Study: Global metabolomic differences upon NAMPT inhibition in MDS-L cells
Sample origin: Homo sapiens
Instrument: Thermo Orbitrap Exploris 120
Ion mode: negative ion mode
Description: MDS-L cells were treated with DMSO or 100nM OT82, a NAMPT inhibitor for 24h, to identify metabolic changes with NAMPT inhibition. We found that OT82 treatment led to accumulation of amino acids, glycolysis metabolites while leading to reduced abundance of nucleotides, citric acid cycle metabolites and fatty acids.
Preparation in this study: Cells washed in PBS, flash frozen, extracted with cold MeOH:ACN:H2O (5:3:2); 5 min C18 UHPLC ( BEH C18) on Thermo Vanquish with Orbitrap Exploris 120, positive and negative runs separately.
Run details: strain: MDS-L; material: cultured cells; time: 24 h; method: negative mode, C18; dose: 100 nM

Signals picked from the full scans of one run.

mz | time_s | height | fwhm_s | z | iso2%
747.566 | 227 | 7.1e4 | 4 | - | -
792.576 | 227 | 7.0e4 | 3 | 1 | -
210.932 | 227 | 6.2e4 | 2 | - | -
215.129 | 227 | 5.5e4 | 4 | - | -
288.998 | 227 | 5.2e4 | 1 | - | -
871.691 | 227 | 5.1e4 | 2 | - | -
826.597 | 227 | 3.9e4 | 2 | - | -
857.675 | 227 | 3.8e4 | 2 | - | -
852.613 | 227 | 3.3e4 | 2 | - | -
582.378 | 227 | 2.8e4 | 1 | - | -
201.113 | 227 | 1.4e5 | 4 | - | -
171.028 | 227 | 1.2e5 | 3 | - | -
472.339 | 227 | 8.0e4 | 2 | - | -
776.544 | 227 | 7.1e4 | 2 | - | -
433.344 | 227 | 4.9e4 | 2 | - | -
273.979 | 227 | 4.6e4 | 1 | - | -
790.597 | 227 | 3.7e4 | 2 | - | -
114.056 | 227 | 3.1e4 | 1 | - | -
146.966 | 227 | 3.3e5 | 1 | - | -
347.003 | 227 | 3.0e5 | 2 | - | -
235.974 | 227 | 2.7e5 | 1 | - | -
236.971 | 227 | 2.6e5 | 1 | - | -
180.957 | 227 | 2.4e5 | 2 | - | -
172.958 | 227 | 2.0e5 | 23 | - | -
174.002 | 227 | 1.6e5 | 1 | - | -
343.995 | 227 | 1.4e5 | 2 | - | -
98.907 | 227 | 1.4e5 | 2 | - | -
182.955 | 227 | 1.3e5 | 2 | - | -
188.018 | 227 | 1.2e5 | 1 | - | -
157.087 | 227 | 1.2e5 | 4 | - | -
348.998 | 227 | 1.2e5 | 2 | - | -
138.860 | 227 | 1.0e5 | 2 | - | -
164.929 | 227 | 9.6e4 | 2 | - | -
223.020 | 227 | 8.7e4 | 2 | - | -
136.967 | 227 | 8.0e4 | 2 | - | -
209.004 | 227 | 7.8e4 | 1 | - | -
156.912 | 227 | 7.6e4 | 5 | - | -
142.975 | 227 | 7.3e4 | 1 | - | -
526.294 | 227 | 7.3e4 | 2 | - | -
230.028 | 227 | 7.0e4 | 1 | - | -
